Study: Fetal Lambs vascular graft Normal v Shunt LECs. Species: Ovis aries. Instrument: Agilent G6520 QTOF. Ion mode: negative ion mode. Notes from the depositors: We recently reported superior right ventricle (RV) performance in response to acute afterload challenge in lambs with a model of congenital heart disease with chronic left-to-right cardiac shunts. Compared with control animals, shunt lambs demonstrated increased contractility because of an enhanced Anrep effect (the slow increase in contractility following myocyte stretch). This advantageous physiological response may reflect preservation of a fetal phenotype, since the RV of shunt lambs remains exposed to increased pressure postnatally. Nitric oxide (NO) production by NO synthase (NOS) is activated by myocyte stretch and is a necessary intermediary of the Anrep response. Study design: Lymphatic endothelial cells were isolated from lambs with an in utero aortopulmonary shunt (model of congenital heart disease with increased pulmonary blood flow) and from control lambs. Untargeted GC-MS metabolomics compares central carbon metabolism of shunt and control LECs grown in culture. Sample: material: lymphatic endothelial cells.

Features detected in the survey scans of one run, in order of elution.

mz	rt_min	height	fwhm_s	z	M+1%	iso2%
205.018	8.94	4.2e3	77	-	-	-
438.848	8.94	2.9e3	86	-	-	-
705.530	8.94	1.6e3	7	-	-	-
216.926	8.94	1.4e3	68	-	-	-
849.443	8.94	1.4e3	24	-	-	-
821.449	8.95	2.4e3	12	-	-	-
1112.268	8.95	2.3e3	21	-	-	-
844.558	8.95	2.0e3	54	-	-	-
1173.193	8.95	1.9e3	15	-	-	-
1022.392	8.95	1.6e3	12	-	-	-
1080.378	8.97	2.9e3	69	-	-	-
908.500	8.97	2.8e3	28	-	-	-
614.719	8.97	2.7e3	58	-	-	-
492.813	8.97	2.5e3	65	-	-	-
320.934	8.97	2.5e3	73	-	-	-
646.538	8.97	2.3e3	16	-	-	-
1022.409	8.97	2.1e3	19	-	-	-
962.468	8.97	2.1e3	65	-	-	-
1199.208	8.97	1.7e3	59	-	-	-
731.557	8.97	1.5e3	23	-	-	-
960.475	8.97	1.5e3	52	-	-	-
378.892	8.99	2.2e3	71	-	-	-
964.421	8.99	2.1e3	8	-	-	-
192.884	8.99	1.8e3	38	-	-	-
994.358	8.99	1.7e3	33	-	-	-
731.564	8.99	1.6e3	13	-	-	-
552.768	9.00	4.3e3	85	-	-	-
554.765	9.00	4.2e3	65	-	-	-
670.682	9.00	3.1e3	71	-	-	-
732.540	9.00	2.6e3	49	-	-	-
726.644	9.00	2.5e3	65	-	-	-
996.323	9.00	2.2e3	45	-	-	-
995.346	9.00	2.2e3	82	-	-	-
322.856	9.00	2.1e3	95	-	-	-
252.904	9.00	2.1e3	12	-	-	-
256.898	9.00	2.0e3	52	-	-	-
819.487	9.00	1.9e3	54	-	-	-
965.380	9.00	1.8e3	12	-	-	-
784.596	9.00	1.7e3	31	-	-	-
382.808	9.00	1.4e3	48	-	-	-
908.416	9.02	3.0e3	8	-	-	-
1078.389	9.02	2.5e3	78	-	-	-
704.558	9.02	1.6e3	23	-	-	-
937.385	9.02	1.5e3	8	-	-	-
390.827	9.02	1.4e3	30	-	-	-
494.810	9.04	4.6e3	69	-	-	-
730.631	9.04	3.5e3	25	-	-	-
1140.321	9.04	3.2e3	39	-	-	-
786.595	9.04	2.6e3	82	-	-	-
846.547	9.04	2.0e3	68	-	-	-
848.545	9.04	1.8e3	7	-	-	-
1005.983	9.04	1.6e3	155	-	-	-
436.852	9.05	4.7e3	88	-	-	-
906.499	9.05	4.4e3	76	-	-	-
187.040	9.05	2.9e3	57	-	-	-
434.856	9.05	2.7e3	102	-	-	-
1076.393	9.05	2.4e3	66	-	-	-
318.939	9.05	2.3e3	111	-	-	-
732.626	9.05	2.2e3	74	-	-	-
1111.277	9.05	2.0e3	102	-	-	-
849.459	9.05	1.6e3	13	-	-	-
674.667	9.05	1.5e3	47	-	-	-
904.514	9.07	5.0e3	68	-	-	-
612.723	9.07	3.2e3	79	-	-	-
788.592	9.07	2.9e3	69	-	-	-
820.478	9.07	2.4e3	17	-	-	-
1054.287	9.07	2.3e3	100	-	-	-
900.520	9.07	2.2e3	62	-	-	-
1172.198	9.07	2.0e3	36	-	-	-
1020.431	9.07	1.8e3	64	-	-	-
1081.313	9.07	1.5e3	21	-	-	-
440.845	9.07	1.4e3	41	-	-	-
1136.348	9.09	3.1e3	84	-	-	-
1082.338	9.09	3.0e3	23	-	-	-
909.370	9.09	2.9e3	30	-	-	-
610.727	9.09	2.6e3	71	-	-	-
672.671	9.09	2.4e3	15	-	-	-
790.578	9.09	2.3e3	38	-	-	-
498.807	9.09	2.2e3	23	-	-	-
262.975	9.09	2.0e3	82	-	-	-
879.402	9.09	1.9e3	7	-	-	-
1024.408	9.09	1.8e3	24	-	-	-
1018.434	9.09	1.4e3	50	-	-	-
496.808	9.10	3.9e3	69	-	-	-
1138.342	9.10	3.5e3	72	-	-	-
1142.242	9.10	3.3e3	23	-	-	-
668.686	9.10	2.5e3	61	-	-	-
376.897	9.10	2.0e3	41	-	-	-
1170.225	9.10	1.9e3	57	-	-	-
703.572	9.10	1.6e3	49	-	-	-
965.369	9.10	1.5e3	17	-	-	-
902.518	9.12	4.3e3	66	-	-	-
556.759	9.12	2.5e3	73	-	-	-
1113.240	9.12	2.1e3	12	-	-	-
818.490	9.12	1.6e3	72	-	-	-
937.371	9.12	1.5e3	31	-	-	-
849.446	9.12	1.5e3	10	-	-	-
500.792	9.12	1.4e3	7	-	-	-
788.429	9.14	2.0e3	6	-	-	-
278.947	9.14	1.5e3	27	-	-	-
